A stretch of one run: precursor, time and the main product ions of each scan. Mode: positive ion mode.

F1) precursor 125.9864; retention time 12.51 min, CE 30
#m/z	norm. int.
84.9598	999
102.9703	265
103.8722	51

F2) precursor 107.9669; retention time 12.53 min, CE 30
#m/z	norm. int.
50.2059	941
51.6307	986
53.1808	999
56.9342	987

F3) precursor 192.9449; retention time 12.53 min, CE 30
#m/z	norm. int.
93.3764	39
100.6209	40
107.9669	999
113.8391	31

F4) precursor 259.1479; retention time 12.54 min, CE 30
#m/z	norm. int.
50.2890	47
62.9818	91
68.7660	42
80.5749	54
81.2365	50
154.9693	999
218.6815	122

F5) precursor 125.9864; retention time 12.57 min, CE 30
#m/z	norm. int.
59.5267	51
84.9599	999
102.9706	126

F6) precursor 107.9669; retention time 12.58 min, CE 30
#m/z	norm. int.
55.8406	999
61.6674	806
65.7712	935
71.5722	965
81.9290	901
87.5615	915

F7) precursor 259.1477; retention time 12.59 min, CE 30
#m/z	norm. int.
62.9818	105
73.9854	51
103.1428	50
154.9693	999

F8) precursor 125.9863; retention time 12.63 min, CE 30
#m/z	norm. int.
51.1170	63
51.8318	75
55.6479	64
65.8415	70
78.2373	65
84.9599	999
100.4291	67
102.9702	146

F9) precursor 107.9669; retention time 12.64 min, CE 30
#m/z	norm. int.
61.1209	912
76.6802	895
84.9126	999

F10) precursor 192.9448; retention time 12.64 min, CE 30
#m/z	norm. int.
107.9668	999

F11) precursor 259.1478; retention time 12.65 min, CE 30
#m/z	norm. int.
53.0579	50
62.9820	101
85.0475	49
88.9198	47
154.9693	999
216.0425	129
216.0650	110

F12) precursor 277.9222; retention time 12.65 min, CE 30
#m/z	norm. int.
107.9669	999

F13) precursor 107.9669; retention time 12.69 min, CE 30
#m/z	norm. int.
73.8020	903
76.3063	999

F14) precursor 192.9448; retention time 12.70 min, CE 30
#m/z	norm. int.
107.9669	999

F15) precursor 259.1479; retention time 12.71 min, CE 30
#m/z	norm. int.
52.0196	45
62.9821	92
96.9945	57
115.1202	45
130.9906	49
154.9693	999
217.2171	178

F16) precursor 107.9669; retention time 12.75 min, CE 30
#m/z	norm. int.
58.5155	811
93.0424	999

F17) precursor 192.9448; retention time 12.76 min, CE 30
#m/z	norm. int.
107.9669	999

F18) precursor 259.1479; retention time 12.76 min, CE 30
#m/z	norm. int.
62.9821	61
154.9694	999
217.9250	95
244.1563	53

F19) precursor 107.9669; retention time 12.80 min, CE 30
#m/z	norm. int.
67.1295	914
69.8471	758
80.0490	999

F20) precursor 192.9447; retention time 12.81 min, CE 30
#m/z	norm. int.
107.9669	999

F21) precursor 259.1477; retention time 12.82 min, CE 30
#m/z	norm. int.
62.9818	64
66.9240	44
109.9491	39
118.8559	42
154.9692	999
217.9176	193

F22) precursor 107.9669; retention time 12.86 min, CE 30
#m/z	norm. int.
50.2873	948
56.5110	999
73.5675	879

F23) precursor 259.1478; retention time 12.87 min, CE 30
#m/z	norm. int.
154.9694	999
201.9495	51
218.2035	101
218.2247	79

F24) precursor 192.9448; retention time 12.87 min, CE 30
#m/z	norm. int.
107.9669	999

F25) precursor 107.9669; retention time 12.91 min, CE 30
#m/z	norm. int.
70.2550	880
72.8085	999
80.6246	956
81.2767	904
107.9673	972

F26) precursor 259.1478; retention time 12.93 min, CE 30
#m/z	norm. int.
62.9820	100
65.2331	47
66.0110	51
111.5988	61
115.3029	47
154.9692	999
195.4046	48

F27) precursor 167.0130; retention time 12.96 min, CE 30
#m/z	norm. int.
53.9555	62
84.9599	999
102.9704	93

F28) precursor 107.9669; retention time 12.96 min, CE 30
#m/z	norm. int.
55.9818	999
60.0190	723
64.0208	791
64.0389	833
89.8833	907
89.8911	936
94.0543	909
97.0096	949
97.0266	913
104.9608	856

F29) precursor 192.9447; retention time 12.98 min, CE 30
#m/z	norm. int.
107.9669	999

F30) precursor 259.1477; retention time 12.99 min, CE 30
#m/z	norm. int.
58.9042	50
62.9821	52
79.5320	51
90.7680	48
150.6771	43
154.9693	999
165.7398	47

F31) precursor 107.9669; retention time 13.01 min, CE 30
#m/z	norm. int.
56.1969	819
61.1066	999
81.3298	865

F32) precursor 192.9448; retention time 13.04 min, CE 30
#m/z	norm. int.
107.9669	999

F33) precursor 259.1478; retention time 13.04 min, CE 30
#m/z	norm. int.
62.9818	66
71.6520	60
97.7003	58
129.6636	66
154.9691	999
155.7635	67
210.6564	59
246.7785	68

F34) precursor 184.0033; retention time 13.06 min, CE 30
#m/z	norm. int.
184.0740	999
184.1695	95
532.5253	66
586.9651	69

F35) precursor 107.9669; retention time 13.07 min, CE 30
#m/z	norm. int.
57.1080	972
59.5406	896
73.6088	962
100.9564	999

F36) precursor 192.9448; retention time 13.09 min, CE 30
#m/z	norm. int.
107.9669	999

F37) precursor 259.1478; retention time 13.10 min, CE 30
#m/z	norm. int.
137.1493	50
154.9692	999
182.0723	50
248.1318	55

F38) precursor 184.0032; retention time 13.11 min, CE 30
#m/z	norm. int.
184.0732	999
184.1701	110
218.6676	146
391.1734	63
611.8416	62
889.8012	82
1698.2888	77
1961.5845	81

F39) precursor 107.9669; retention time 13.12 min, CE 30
#m/z	norm. int.
62.8122	820
65.1335	832
76.5017	881
104.6638	999

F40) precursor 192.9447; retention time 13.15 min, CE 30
#m/z	norm. int.
107.9669	999

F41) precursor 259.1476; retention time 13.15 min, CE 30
#m/z	norm. int.
59.2970	41
59.3012	43
65.2743	40
154.9693	999
162.7231	42
172.5210	58
220.6226	44

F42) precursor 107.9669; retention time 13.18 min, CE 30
#m/z	norm. int.
55.4255	876
64.8897	999
69.1461	830
90.7877	916

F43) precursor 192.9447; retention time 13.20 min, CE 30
#m/z	norm. int.
107.9669	999

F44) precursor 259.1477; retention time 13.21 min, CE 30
#m/z	norm. int.
154.9694	999
216.0356	108
218.8751	51
234.7452	50

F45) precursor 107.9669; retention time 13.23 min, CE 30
#m/z	norm. int.
62.0266	999
86.4136	926

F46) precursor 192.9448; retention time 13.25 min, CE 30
#m/z	norm. int.
107.9669	999

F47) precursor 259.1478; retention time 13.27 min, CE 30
#m/z	norm. int.
91.2100	58
136.6299	58
154.9692	999
161.8683	53
215.8793	58

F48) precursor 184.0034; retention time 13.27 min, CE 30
#m/z	norm. int.
184.0740	999
447.1057	93
460.7845	95
551.0167	100
2042.7130	106

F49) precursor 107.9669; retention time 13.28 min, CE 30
#m/z	norm. int.
60.9033	999

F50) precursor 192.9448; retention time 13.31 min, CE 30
#m/z	norm. int.
107.9669	999

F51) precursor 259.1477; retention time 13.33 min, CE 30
#m/z	norm. int.
87.0543	51
154.9691	999
218.7728	85

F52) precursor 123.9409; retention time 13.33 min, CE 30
#m/z	norm. int.
83.0603	999

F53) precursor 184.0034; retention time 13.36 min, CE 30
#m/z	norm. int.
184.0736	999
184.1696	219
214.5813	90
1827.4974	99
2337.7234	119

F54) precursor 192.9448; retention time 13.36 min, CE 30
#m/z	norm. int.
107.9669	999

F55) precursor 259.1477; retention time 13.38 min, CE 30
#m/z	norm. int.
61.7956	60
74.2445	67
99.9134	58
154.9695	999
247.6422	71

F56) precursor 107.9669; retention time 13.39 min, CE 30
#m/z	norm. int.
57.5411	708
70.9799	999

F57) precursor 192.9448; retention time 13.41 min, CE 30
#m/z	norm. int.
107.9670	999

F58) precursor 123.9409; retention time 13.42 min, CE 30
#m/z	norm. int.
54.9870	999
64.5944	910
66.2780	875
69.2370	915
85.3842	794

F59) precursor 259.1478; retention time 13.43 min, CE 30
#m/z	norm. int.
65.0478	91
154.9694	999
213.1879	80
216.0393	368

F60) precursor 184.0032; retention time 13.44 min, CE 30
#m/z	norm. int.
184.0735	999
184.1685	117
226.3582	89
358.4982	82
430.9315	76
456.4685	71
820.0274	81
860.6100	87
948.6010	75

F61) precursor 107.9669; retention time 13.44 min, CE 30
#m/z	norm. int.
53.9250	884
66.3347	937
68.6450	860
84.3522	885
105.1256	999

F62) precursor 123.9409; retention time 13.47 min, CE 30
#m/z	norm. int.
83.0602	999
100.9394	681

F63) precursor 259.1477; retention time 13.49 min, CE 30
#m/z	norm. int.
66.9322	76
67.0840	81
67.9311	77
154.9691	999

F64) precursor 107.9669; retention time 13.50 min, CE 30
#m/z	norm. int.
59.3574	885
68.5121	999

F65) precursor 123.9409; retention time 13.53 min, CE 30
#m/z	norm. int.
83.0604	999
102.0360	927

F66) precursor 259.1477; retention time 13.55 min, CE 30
#m/z	norm. int.
78.9381	67
102.0183	70
154.9694	999
197.0836	70
204.2251	68

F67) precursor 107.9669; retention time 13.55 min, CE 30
#m/z	norm. int.
56.5614	882
60.2135	999
61.3108	862

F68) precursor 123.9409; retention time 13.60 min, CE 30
#m/z	norm. int.
83.0607	999

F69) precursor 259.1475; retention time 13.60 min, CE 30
#m/z	norm. int.
129.9710	82
154.9695	999

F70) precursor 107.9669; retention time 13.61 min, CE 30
#m/z	norm. int.
52.0904	979
84.4371	999

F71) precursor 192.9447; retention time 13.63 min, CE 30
#m/z	norm. int.
107.9669	999

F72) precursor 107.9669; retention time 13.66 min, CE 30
#m/z	norm. int.
54.2302	986
62.2102	999
93.5591	968
97.4888	971

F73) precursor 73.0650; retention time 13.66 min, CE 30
#m/z	norm. int.
55.0546	999
73.0648	205

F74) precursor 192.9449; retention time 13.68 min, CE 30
#m/z	norm. int.
107.9669	999

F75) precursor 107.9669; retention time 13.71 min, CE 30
#m/z	norm. int.
65.0931	827
69.6436	999
93.3105	902
95.4201	918

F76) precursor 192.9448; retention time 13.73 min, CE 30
#m/z	norm. int.
107.9670	999

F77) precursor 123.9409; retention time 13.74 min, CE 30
#m/z	norm. int.
63.9966	865
89.9001	999

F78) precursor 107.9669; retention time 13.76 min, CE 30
#m/z	norm. int.
53.0056	975
54.4871	999
57.5884	994

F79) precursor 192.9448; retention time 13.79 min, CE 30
#m/z	norm. int.
52.3694	34
67.2860	30
67.5807	32
82.3641	40
107.9669	999

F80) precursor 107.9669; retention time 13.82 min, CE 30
#m/z	norm. int.
58.4824	877
83.9032	893
91.6818	999

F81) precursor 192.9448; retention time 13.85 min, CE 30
#m/z	norm. int.
65.0485	36
107.9668	999
164.1944	35

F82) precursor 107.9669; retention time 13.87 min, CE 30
#m/z	norm. int.
51.9959	844
100.1154	999
105.8812	953

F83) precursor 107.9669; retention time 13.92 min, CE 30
#m/z	norm. int.
58.1191	853
63.4595	843
68.1905	810
89.5053	999

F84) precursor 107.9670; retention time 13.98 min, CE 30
#m/z	norm. int.
58.6869	847
80.0493	813
83.2805	999
92.5134	826

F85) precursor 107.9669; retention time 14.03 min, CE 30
#m/z	norm. int.
54.3345	792
77.3699	807
88.9686	999
100.3873	912

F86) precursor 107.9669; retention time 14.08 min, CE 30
#m/z	norm. int.
105.0033	999
105.6058	899

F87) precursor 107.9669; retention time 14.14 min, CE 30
#m/z	norm. int.
53.8972	864
85.4864	999
90.0210	919
97.9002	780

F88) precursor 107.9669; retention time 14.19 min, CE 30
#m/z	norm. int.
55.9494	781
75.3545	999

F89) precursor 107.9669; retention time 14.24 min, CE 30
#m/z	norm. int.
70.3121	905
90.7306	980
97.3941	999

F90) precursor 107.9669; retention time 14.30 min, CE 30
#m/z	norm. int.
62.8681	999
73.0707	959

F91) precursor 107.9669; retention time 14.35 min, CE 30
#m/z	norm. int.
68.8328	989
82.3391	999

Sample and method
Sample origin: Arabidopsis thaliana
Instrument: Thermo Q Exactive HF hybrid Orbitrap
Method: HILIC amide, positive mode
Material: plant tissue
Study: Arabidopsis Nit1 knockout metabolomics
Repository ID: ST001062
